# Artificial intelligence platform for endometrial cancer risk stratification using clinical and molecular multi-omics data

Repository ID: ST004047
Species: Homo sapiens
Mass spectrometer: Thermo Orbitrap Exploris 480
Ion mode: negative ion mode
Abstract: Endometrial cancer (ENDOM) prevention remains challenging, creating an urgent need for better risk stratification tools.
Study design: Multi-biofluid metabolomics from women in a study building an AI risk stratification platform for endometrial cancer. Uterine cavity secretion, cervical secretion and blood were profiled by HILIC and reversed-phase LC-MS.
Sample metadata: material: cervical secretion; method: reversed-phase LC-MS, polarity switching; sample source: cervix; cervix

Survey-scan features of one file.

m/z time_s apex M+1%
78.959 7 9.5e5 -
101.061 8 4.1e5 -
117.929 10 3.6e5 -
101.061 11 4.5e5 -
117.929 15 3.6e5 -
78.959 21 9.5e5 -
74.025 24 5.9e5 -
115.921 24 5.6e5 -
101.061 26 4.4e5 -
116.929 27 2.8e6 -
121.029 31 3.6e5 -
78.959 32 8.8e5 -
254.948 34 5.1e5 -
379.004 35 2.7e6 -
176.981 35 1.7e6 11
318.995 35 1.5e6 25
501.026 35 1.4e6 -
336.993 35 1.4e6 -
187.010 35 1.2e6 -
394.981 35 1.1e6 29
194.982 35 1.1e6 15
332.977 35 6.7e5 -
476.987 35 5.5e5 -
418.997 35 5.3e5 -
171.015 35 4.4e5 -
161.010 35 3.4e5 -
441.018 36 3.5e6 20
374.992 36 3.1e6 11
218.006 36 3.0e6 21
400.999 36 1.7e6 27
383.029 36 1.6e6 -
425.040 36 1.3e6 43
465.034 36 1.2e6 32
456.995 36 8.6e5 -
159.015 36 6.9e5 -
498.965 36 6.2e5 -
599.007 36 6.0e5 -
583.029 36 5.4e5 -
385.026 36 5.4e5 -
269.013 36 5.2e5 -
580.969 36 4.2e5 -
258.984 36 3.9e5 -
317.004 36 3.3e5 -
507.043 36 3.3e6 39
523.020 36 3.0e6 26
605.023 36 2.1e6 31
589.046 36 1.7e6 34
671.049 36 1.3e6 39
483.002 36 1.2e6 26
220.996 36 1.1e6 -
433.019 36 9.3e5 -
538.997 36 9.2e5 20
753.052 36 8.6e5 57
325.017 36 5.6e5 -
157.036 36 4.3e5 -
351.016 36 4.2e5 -
504.982 36 4.1e5 -
687.025 37 1.6e6 34
769.028 37 1.2e6 32
785.005 37 9.2e5 -
703.002 37 9.1e5 -
620.999 37 9.1e5 24
407.019 37 7.0e5 34
867.009 37 5.2e5 -
586.985 37 4.9e5 -
489.023 37 4.7e5 -
775.046 38 2.8e6 39
174.992 38 1.9e6 -
857.049 38 1.8e6 34
939.052 38 1.0e6 45
873.025 38 3.2e6 28
642.991 38 2.2e6 20
724.994 38 2.2e6 30
955.029 38 1.9e6 35
806.997 38 1.8e6 -
889.000 38 1.5e6 -
1037.032 38 1.2e6 -
971.001 38 1.1e6 -
1053.005 38 8.3e5 -
429.014 38 3.8e5 -
740.968 38 3.6e5 -
795.104 38 3.5e5 -
89.024 39 3.3e6 -
1059.024 39 2.9e6 26
1043.049 39 2.8e6 28
828.989 39 2.8e6 -
582.980 39 2.6e6 -
473.110 39 2.4e6 -
555.113 39 2.3e6 -
478.985 39 2.3e6 15
391.107 39 2.2e6 -
910.991 39 2.1e6 -
156.991 39 1.9e6 -
733.012 39 1.8e6 -
70.338 39 1.7e6 -
992.994 39 1.7e6 -
719.119 39 1.6e6 -
287.110 39 1.6e6 -
1141.026 39 1.5e6 -
637.116 39 1.5e6 30
79.449 39 1.5e6 -
1125.052 39 1.5e6 -
373.010 39 1.3e6 -
127.001 39 1.3e6 -
213.085 39 1.2e6 -
1074.996 39 1.2e6 -
533.119 39 1.2e6 30
665.986 39 9.1e5 -
455.013 39 8.8e5 -
511.017 39 8.7e5 -
369.113 39 8.6e5 -
748.985 39 8.5e5 -
747.990 39 8.4e5 -
619.019 39 8.3e5 -
309.104 39 7.2e5 -
291.007 39 7.0e5 -
81.224 39 6.9e5 -
593.020 39 6.5e5 -
701.021 39 6.4e5 -
303.087 39 6.2e5 -
653.090 39 6.1e5 -
347.011 39 5.8e5 -
88.561 39 5.7e5 -
912.992 39 5.6e5 -
549.095 39 5.5e5 -
994.996 39 5.4e5 -
675.022 39 5.3e5 -
238.994 39 4.4e5 -
584.978 39 4.3e5 -
273.094 39 4.1e5 -
615.122 39 3.9e5 -
787.106 39 3.9e5 -
97.673 39 3.3e5 -
854.999 40 1.1e6 -
870.972 40 7.1e5 -
690.993 40 3.5e6 -
460.959 40 3.5e6 -
542.962 40 3.3e6 -
528.985 40 2.9e6 -
624.964 40 2.3e6 -
422.990 40 2.3e6 -
610.989 40 2.2e6 -
203.057 40 2.2e6 -
462.956 40 1.6e6 -
282.958 40 1.0e6 -
424.987 40 8.8e5 -
364.962 40 6.1e5 -
266.005 40 6.0e5 -
354.911 41 3.1e6 -
372.851 41 2.9e6 -
378.956 41 2.7e6 -
192.958 41 2.7e6 -
176.981 41 2.4e6 -
480.896 41 2.3e6 -
236.884 41 2.2e6 -
538.855 41 2.0e6 -
478.899 41 2.0e6 -
554.829 41 1.9e6 -
174.931 41 1.9e6 -
456.852 41 1.9e6 -
536.858 41 1.9e6 -
211.971 41 1.9e6 -
514.810 41 1.8e6 -
496.870 41 1.8e6 -
176.928 41 1.5e6 -
596.814 41 1.3e6 -
694.790 41 1.3e6 -
636.832 41 1.2e6 -
260.928 41 1.1e6 -
296.952 41 1.0e6 -
620.858 41 1.0e6 -
678.816 41 1.0e6 -
178.978 41 9.9e5 -
236.065 41 9.7e5 -
540.851 41 9.4e5 -
556.826 41 9.3e5 -
416.864 41 9.3e5 -
634.834 41 9.1e5 -
598.811 41 9.1e5 -
339.941 41 7.8e5 -
367.945 41 7.8e5 -
482.893 41 7.7e5 -
168.914 41 6.6e5 -
776.793 41 5.9e5 -
341.938 41 5.6e5 -
258.047 41 5.1e5 -
186.038 42 3.4e6 -
154.062 42 3.4e6 -
308.819 42 3.0e6 -
330.867 42 2.9e6 -
332.864 42 2.8e6 -
212.839 42 2.4e6 -
412.870 42 2.2e6 -
414.867 42 1.9e6 -
376.845 42 1.8e6 -
356.908 42 1.8e6 -
156.028 42 1.8e6 -
390.823 42 1.8e6 -
530.784 42 1.7e6 -
400.890 42 1.6e6 -
